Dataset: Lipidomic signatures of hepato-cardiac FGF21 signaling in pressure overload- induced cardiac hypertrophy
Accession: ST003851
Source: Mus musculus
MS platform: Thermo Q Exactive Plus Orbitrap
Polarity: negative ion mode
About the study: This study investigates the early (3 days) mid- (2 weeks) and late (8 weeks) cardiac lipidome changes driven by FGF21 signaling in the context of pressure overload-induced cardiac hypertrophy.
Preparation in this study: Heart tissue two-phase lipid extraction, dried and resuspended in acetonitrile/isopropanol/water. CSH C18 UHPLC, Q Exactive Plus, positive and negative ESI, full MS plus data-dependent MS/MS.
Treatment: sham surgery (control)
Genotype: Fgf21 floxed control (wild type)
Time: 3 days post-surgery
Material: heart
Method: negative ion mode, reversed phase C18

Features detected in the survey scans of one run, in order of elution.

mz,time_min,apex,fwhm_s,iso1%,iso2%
355.0204,10.01,1.7e5,29,-,-
405.0174,10.01,1.3e5,30,-,-
154.9913,10.01,7.7e4,28,-,-
152.9957,10.02,8.3e4,5,-,-
905.4404,10.02,7.8e4,7,-,-
336.9936,10.02,6.8e4,30,-,-
607.0228,10.02,6.3e4,31,-,-
751.5491,10.04,1.5e5,13,-,-
608.5270,10.04,9.0e4,9,-,-
890.4662,10.04,8.2e4,21,-,-
421.0125,10.04,7.5e4,40,-,-
190.9928,10.04,7.0e4,32,-,-
248.9992,10.05,6.8e4,66,-,-
331.0030,10.05,6.7e4,25,-,-
597.0191,10.05,6.2e4,28,-,-
481.0131,10.06,7.4e4,26,-,-
435.0278,10.06,7.1e4,63,-,-
185.0022,10.06,6.6e4,63,-,-
230.9881,10.06,6.6e4,4,-,-
381.0201,10.07,9.1e4,26,-,-
637.0331,10.07,6.8e4,14,-,-
445.0124,10.07,6.4e4,29,-,-
835.5313,10.08,1.3e5,19,-,-
595.0232,10.08,7.3e4,29,-,-
599.0350,10.08,6.7e4,32,-,-
675.0476,10.09,6.9e4,188,-,-
707.0541,10.09,6.8e4,31,-,-
645.0205,10.09,6.6e4,12,-,-
425.0260,10.09,6.4e4,24,-,-
363.0295,10.10,7.8e4,8,-,-
427.0415,10.10,7.0e4,18,-,-
523.0231,10.10,6.7e4,24,-,-
525.0194,10.10,6.6e4,92,-,-
463.0231,10.11,1.0e5,22,-,-
212.9972,10.11,9.8e4,7,-,-
765.8424,10.11,7.1e4,8,-,-
152.9954,10.11,7.1e4,6,-,-
581.0443,10.11,6.7e4,14,-,-
443.0164,10.11,6.7e4,27,-,-
896.4988,10.11,6.6e4,5,-,-
603.0477,10.11,6.6e4,17,-,-
683.0350,10.11,6.5e4,20,-,-
511.0217,10.11,6.2e4,11,-,-
895.6182,10.12,1.8e5,13,-,-
815.6295,10.12,1.6e5,13,-,-
870.4743,10.12,7.9e4,9,-,-
633.0376,10.12,7.7e4,236,-,-
679.0594,10.12,7.0e4,32,-,-
689.0262,10.12,6.9e4,11,-,-
267.0099,10.12,6.8e4,16,-,-
567.0284,10.12,6.8e4,35,-,-
659.0362,10.12,6.7e4,61,-,-
449.0071,10.12,6.7e4,35,-,-
509.0444,10.12,6.6e4,17,-,-
912.4316,10.13,1.2e5,10,45,-
687.0308,10.13,7.6e4,10,-,-
605.0442,10.13,7.0e4,30,-,-
729.0565,10.15,6.5e4,10,-,-
475.0226,10.15,6.5e4,37,-,-
471.0091,10.15,6.3e4,45,-,-
445.0322,10.16,8.7e4,49,-,-
764.5523,10.16,7.6e4,8,-,-
862.4704,10.16,6.9e4,8,-,-
547.0586,10.16,6.6e4,59,-,-
635.0169,10.16,6.6e4,12,-,-
673.0312,10.17,6.5e4,7,-,-
834.5288,10.18,2.4e5,19,-,-
582.5307,10.18,1.5e5,59,-,-
909.4322,10.18,7.6e4,13,-,-
621.0385,10.18,6.7e4,35,-,-
669.0399,10.18,6.5e4,12,-,-
411.0100,10.18,6.2e4,16,-,-
914.4716,10.19,3.2e5,18,-,-
763.5496,10.19,2.5e5,12,-,-
801.5655,10.19,2.2e5,10,44,-
763.5703,10.19,1.3e5,25,-,-
910.4319,10.19,1.0e5,11,76,-
367.0043,10.19,8.6e4,48,-,-
623.0542,10.19,7.6e4,12,-,-
677.0266,10.19,6.7e4,11,-,-
559.0413,10.19,6.7e4,67,-,-
493.0498,10.19,6.3e4,7,-,-
619.0420,10.19,6.2e4,67,-,-
202.8565,10.20,8.3e4,22,-,-
495.0290,10.20,7.3e4,63,-,-
896.4978,10.20,7.0e4,3,-,-
665.0447,10.20,7.0e4,69,-,-
625.0320,10.20,6.3e4,10,-,-
152.9956,10.21,1.1e5,6,-,-
605.0266,10.21,7.6e4,15,-,-
154.9914,10.21,7.5e4,32,-,-
299.0164,10.21,7.1e4,17,-,-
842.4654,10.21,6.9e4,12,-,-
810.5663,10.21,6.9e4,11,-,-
499.0210,10.21,6.4e4,26,-,-
762.5673,10.22,3.0e5,24,-,-
419.2577,10.22,8.2e4,23,-,-
563.0166,10.22,6.5e4,36,-,-
575.0532,10.22,6.5e4,124,-,-
443.0163,10.23,6.2e4,25,-,-
584.5267,10.24,1.3e5,9,51,-
513.0193,10.24,7.3e4,184,-,-
317.0064,10.24,6.9e4,15,-,-
874.4713,10.26,9.8e4,7,60,-
157.8997,10.26,7.9e4,20,-,-
685.0516,10.26,6.8e4,23,-,-
489.0382,10.26,6.2e4,9,-,-
861.5466,10.27,6.4e4,6,-,-
230.9883,10.28,8.9e4,16,-,-
266.9900,10.28,6.4e4,31,-,-
851.5651,10.28,6.3e4,25,-,-
905.4408,10.30,7.5e4,12,-,-
445.0122,10.30,6.7e4,22,-,-
940.4879,10.32,1.2e5,10,-,-
860.5440,10.32,7.6e4,11,-,-
152.9958,10.33,9.7e4,24,-,-
220.9838,10.34,6.9e4,22,-,-
509.0245,10.34,6.9e4,28,-,-
477.0185,10.34,6.8e4,32,-,-
931.4573,10.34,6.4e4,7,85,-
313.0124,10.34,6.3e4,32,-,-
193.0862,10.34,6.2e4,39,-,-
820.5868,10.35,1.1e5,10,75,-
840.6139,10.35,1.1e5,15,62,-
245.0043,10.35,8.8e4,14,-,-
223.0195,10.35,6.9e4,23,-,-
401.0061,10.36,9.9e4,50,-,-
301.9561,10.37,1.1e5,12,-,-
449.0238,10.37,7.6e4,33,-,-
303.0076,10.37,7.2e4,57,-,-
201.8582,10.38,3.1e5,21,-,-
818.5728,10.38,2.1e5,11,57,-
198.8636,10.38,1.5e5,23,-,-
259.9012,10.38,1.0e5,18,-,-
369.0362,10.38,8.6e4,24,-,-
194.9879,10.38,7.9e4,25,-,-
287.9041,10.38,7.4e4,11,-,-
335.0143,10.38,7.2e4,21,-,-
199.8503,10.39,1.3e5,9,-,-
243.9531,10.39,6.7e4,8,-,-
359.8464,10.39,6.7e4,8,-,-
215.8455,10.40,1.9e5,11,-,-
373.0112,10.40,1.3e5,61,-,-
315.0080,10.40,6.3e4,20,-,-
305.0034,10.40,6.2e4,24,-,-
212.9103,10.42,2.9e5,19,-,-
332.8276,10.42,1.1e5,8,-,-
178.9768,10.42,6.4e4,14,-,-
341.8582,10.43,1.9e5,10,-,-
186.9979,10.43,1.2e5,23,-,-
265.0108,10.43,9.7e4,26,-,-
212.9974,10.43,9.5e4,17,-,-
343.8537,10.43,7.5e4,12,-,-
169.0859,10.43,6.3e4,198,-,-
255.0063,10.43,6.2e4,33,-,-
953.4859,10.44,7.6e4,11,-,-
297.1629,10.44,7.2e4,62,-,-
356.9084,10.44,6.4e4,9,-,-
868.6091,10.45,2.1e5,13,59,17
834.6037,10.45,1.2e5,13,51,-
695.5048,10.45,1.1e5,24,59,-
314.8612,10.45,1.1e5,11,-,-
206.9721,10.45,8.5e4,18,-,-
176.9972,10.45,7.1e4,19,-,-
180.9725,10.45,6.8e4,11,-,-
726.5462,10.46,9.2e4,12,49,-
173.9252,10.46,6.6e4,16,-,-
340.8604,10.46,6.4e4,11,-,-
321.0185,10.47,8.5e4,19,-,-
164.9958,10.47,7.6e4,88,-,-
187.9773,10.49,9.1e4,13,-,-
397.0310,10.49,7.1e4,60,-,-
320.9983,10.49,6.8e4,25,-,-
712.5301,10.50,2.7e5,12,39,-
291.0076,10.50,1.3e5,23,-,-
187.1061,10.50,7.6e4,45,-,-
356.9996,10.52,7.4e4,19,-,-
333.0187,10.54,9.3e4,26,-,-
810.5286,10.54,9.0e4,10,-,-
298.9964,10.54,7.1e4,256,-,-
591.0286,10.54,6.5e4,111,-,-
220.8868,10.55,2.3e5,7,-,-
890.4712,10.55,1.3e5,10,-,-
212.9972,10.55,8.1e4,11,-,-
1029.5393,10.55,7.9e4,9,-,-
281.0058,10.56,7.6e4,50,-,-
663.0485,10.56,6.2e4,11,-,-
766.5895,10.57,9.7e4,13,-,-
591.0479,10.57,6.3e4,50,-,-
840.4712,10.59,9.0e4,10,-,-
245.0043,10.59,8.7e4,12,-,-
331.0229,10.59,6.9e4,16,-,-
597.0191,10.59,6.6e4,147,-,-
537.0185,10.59,6.6e4,31,-,-
555.0294,10.59,6.3e4,38,-,-
222.8839,10.60,2.4e5,6,-,-
156.9798,10.60,2.0e5,46,-,-
1486.0860,10.60,1.1e5,9,101,52
267.0099,10.61,7.8e4,16,-,-
838.5971,10.63,2.7e5,16,56,-
751.0416,10.63,6.6e4,5,-,-
411.0099,10.63,6.6e4,15,-,-
921.4398,10.64,8.4e4,12,-,-
279.0066,10.64,7.4e4,29,-,-
557.0256,10.64,6.3e4,23,-,-
598.5331,10.66,1.4e5,10,51,-
477.0382,10.66,7.8e4,62,-,-
317.0070,10.66,6.7e4,21,-,-
639.0294,10.66,6.4e4,32,-,-
773.8350,10.67,9.8e4,10,-,-
842.5330,10.70,2.1e5,18,69,-
918.4364,10.70,1.6e5,6,-,-
850.4695,10.70,1.5e5,11,59,-
770.5634,10.70,1.3e5,12,-,-
868.4824,10.70,1.3e5,7,-,-
613.5166,10.70,9.6e4,12,-,-
914.4371,10.70,9.1e4,7,-,-
563.0163,10.70,8.2e4,20,-,-
170.9898,10.70,6.7e4,4,-,-
920.4357,10.71,1.7e5,10,-,-
775.2541,10.71,9.8e4,9,-,-
327.2335,10.71,8.1e4,11,-,-
567.0285,10.71,8.0e4,58,-,-
901.4894,10.72,1.4e5,9,-,-
773.8419,10.72,8.7e4,9,-,-
893.4444,10.72,7.6e4,13,-,-
157.8997,10.72,7.4e4,25,-,-
419.2576,10.72,7.4e4,6,-,-
641.0452,10.72,7.0e4,3,-,-
919.4383,10.73,9.4e4,13,-,-
729.0198,10.73,8.4e4,4,-,-
611.0344,10.73,8.1e4,14,-,-
545.0258,10.73,7.5e4,16,-,-
443.0166,10.73,7.5e4,24,-,-
922.4383,10.73,6.9e4,12,-,-
377.0250,10.73,6.9e4,6,-,-
161.8929,10.73,6.4e4,54,-,-
348.9936,10.74,7.2e4,23,-,-
916.4364,10.74,6.8e4,4,-,-
212.9971,10.74,6.6e4,4,-,-
671.0559,10.74,6.3e4,16,-,-
759.0299,10.74,6.2e4,8,-,-
527.0153,10.74,6.2e4,25,-,-
917.4360,10.75,1.0e5,12,-,-
467.0339,10.75,8.5e4,7,-,-
621.0386,10.75,7.6e4,20,-,-
900.4871,10.76,2.1e5,8,-,-
902.4903,10.78,6.6e4,5,-,-
198.9409,10.78,6.5e4,7,-,-
633.5585,10.78,6.4e4,19,-,-
584.5263,10.80,1.5e5,9,35,-
481.3330,10.80,6.6e4,57,-,-
491.0166,10.80,6.4e4,17,-,-
297.1534,10.80,6.2e4,34,-,-
628.5530,10.81,1.5e5,9,-,-
152.9956,10.81,7.8e4,7,-,-
949.4905,10.81,7.8e4,7,-,-
471.0090,10.81,6.3e4,36,-,-
913.4456,10.82,1.0e5,10,57,-
1085.7246,10.82,7.5e4,7,76,-
1071.4058,10.82,6.3e4,12,97,89
293.1764,10.83,9.0e4,79,-,-
535.0222,10.83,6.6e4,100,-,-
1245.7073,10.84,2.0e5,10,89,49
1131.7307,10.84,1.6e5,10,75,36
629.5564,10.84,8.3e4,10,-,-
152.9957,10.85,1.1e5,7,-,-
212.9973,10.86,8.5e4,8,-,-
230.9882,10.88,8.1e4,11,-,-
954.4879,10.89,2.5e5,9,42,-
872.5436,10.89,8.0e4,11,-,-
952.4872,10.91,1.1e5,11,-,-
792.6043,10.91,1.0e5,24,-,-
222.8839,10.92,2.6e5,3,-,-
351.0092,10.92,1.2e5,170,-,-
277.0110,10.94,7.2e4,25,-,-
286.9964,10.95,6.3e4,38,-,-
212.9974,10.97,9.2e4,10,-,-
465.0182,10.97,9.1e4,149,-,-
347.0140,10.99,6.4e4,43,-,-
284.9971,11.00,7.2e4,248,-,-
1235.8017,11.02,1.9e5,10,70,24
301.0121,11.02,9.2e4,187,-,-
289.0120,11.03,7.6e4,73,-,-
230.9883,11.03,7.4e4,5,-,-
305.0033,11.04,7.0e4,59,-,-
834.5313,11.04,6.4e4,35,-,-
340.8603,11.06,6.3e4,25,-,-
359.8464,11.08,1.4e5,24,-,-
216.8456,11.08,8.2e4,37,-,-
805.5811,11.10,6.5e4,28,-,-
229.8614,11.11,1.1e5,22,-,-
202.8565,11.12,2.3e5,35,-,-
332.8275,11.12,1.8e5,23,-,-
256.9065,11.13,1.3e5,37,-,-
349.8175,11.13,9.3e4,20,-,-
212.9972,11.13,8.8e4,5,-,-
322.7984,11.13,8.0e4,14,-,-
401.8815,11.14,2.0e5,18,34,-
753.5649,11.14,1.3e5,12,-,-
219.8324,11.14,1.2e5,25,-,-
173.9252,11.14,1.2e5,28,-,-
456.8334,11.14,7.6e4,22,-,-
283.7820,11.14,6.4e4,13,-,-
287.9041,11.15,1.9e5,19,21,-
804.5779,11.15,9.4e4,30,-,-
200.8507,11.16,8.2e4,30,-,-
245.0044,11.16,7.9e4,17,-,-
762.5462,11.16,7.2e4,15,75,-
752.5620,11.18,2.6e5,12,-,-
814.5985,11.18,2.1e5,18,-,-
230.9883,11.18,8.0e4,12,-,-
277.8751,11.18,7.3e4,32,-,-
736.5207,11.19,8.7e4,9,61,-
908.6312,11.19,6.9e4,18,-,-
259.9012,11.20,3.1e5,37,-,-
260.8993,11.20,7.2e4,35,-,-
174.9550,11.21,2.7e5,321,-,-
301.9561,11.21,1.4e5,40,-,-
782.5628,11.21,8.7e4,12,-,-
876.4873,11.21,7.2e4,12,59,-
622.5426,11.22,2.2e5,9,35,-
925.4919,11.22,1.8e5,11,56,-
815.6022,11.22,1.1e5,17,-,-
334.8246,11.22,7.3e4,25,-,-
183.8552,11.22,6.8e4,23,-,-
924.4938,11.23,6.2e4,8,-,-
781.5598,11.24,2.9e5,12,-,-
840.6139,11.25,1.7e5,16,-,-
629.0256,11.25,6.4e4,20,-,-
264.9911,11.26,6.8e4,55,-,-
473.2833,11.27,1.2e5,46,-,-
212.9974,11.27,1.1e5,10,-,-
340.9411,11.27,7.6e4,36,-,-
244.9853,11.27,7.2e4,143,-,-
381.0202,11.27,6.5e4,39,-,-
339.0090,11.28,1.1e5,49,-,-
841.6174,11.28,8.2e4,18,-,-
245.0043,11.28,7.6e4,11,-,-
363.0097,11.28,7.2e4,69,-,-
802.5786,11.28,6.9e4,15,54,-
200.1186,11.29,1.2e5,188,-,-
1090.4151,11.30,9.2e4,13,-,-
243.9530,11.32,1.1e5,40,-,-
212.9974,11.32,9.3e4,10,-,-
212.9103,11.33,3.2e5,48,-,-
892.4821,11.35,2.6e5,11,63,20
940.4875,11.35,1.9e5,12,-,-
1091.4152,11.35,7.7e4,10,-,-
161.9125,11.35,7.6e4,51,-,-
1089.4167,11.35,7.2e4,12,-,-
427.0215,11.35,7.0e4,142,-,-
523.0404,11.35,6.7e4,184,-,-
280.9860,11.35,6.1e4,20,-,-
220.8868,11.36,2.1e5,3,-,-
222.8839,11.36,1.5e5,3,-,-
525.0192,11.36,7.3e4,28,-,-
730.5408,11.37,1.2e5,22,-,-
849.4588,11.37,1.0e5,9,-,-
931.4567,11.37,9.9e4,10,-,-
205.0087,11.37,8.0e4,149,-,-
230.9882,11.37,7.5e4,9,-,-
473.0053,11.37,6.3e4,120,-,-
860.5440,11.38,1.1e5,12,-,-
193.0861,11.38,6.7e4,86,-,-
180.9725,11.39,6.2e4,40,-,-
800.4552,11.40,6.2e4,10,-,-
413.0060,11.42,7.5e4,114,-,-
401.0425,11.42,6.8e4,145,-,-
379.0207,11.42,6.3e4,51,-,-
868.4820,11.43,8.4e4,11,47,-
230.9882,11.43,7.5e4,10,-,-
818.5724,11.44,2.9e5,13,48,-
736.5723,11.44,1.5e5,8,45,-
917.4859,11.44,1.5e5,10,43,-
867.6332,11.44,8.8e4,14,-,-
368.9998,11.44,8.5e4,247,-,-
771.5657,11.47,7.2e4,14,-,-
866.6298,11.48,1.7e5,15,-,-
746.5512,11.48,1.3e5,13,50,-
245.0043,11.48,8.1e4,13,-,-
435.0080,11.48,7.0e4,221,-,-
533.0426,11.49,7.9e4,242,-,-
818.5338,11.50,1.0e5,11,-,-
901.4805,11.54,1.2e5,11,-,-
1048.4055,11.54,7.7e4,7,52,-
898.4768,11.56,1.6e5,12,-,-
889.4459,11.58,9.1e4,11,-,-
429.0372,11.58,8.2e4,199,-,-
775.5148,11.60,6.4e4,12,-,-
287.0127,11.60,6.4e4,161,-,-
848.4760,11.60,6.2e4,7,-,-
744.6154,11.62,9.1e4,14,-,-
885.6344,11.62,7.3e4,9,-,-
793.6008,11.63,1.1e5,14,-,-
257.0053,11.63,8.3e4,216,-,-
951.5605,11.64,1.8e5,15,-,-
933.6438,11.64,8.1e4,13,-,-
641.0452,11.64,6.5e4,49,-,-
743.6124,11.64,2.3e5,11,-,-
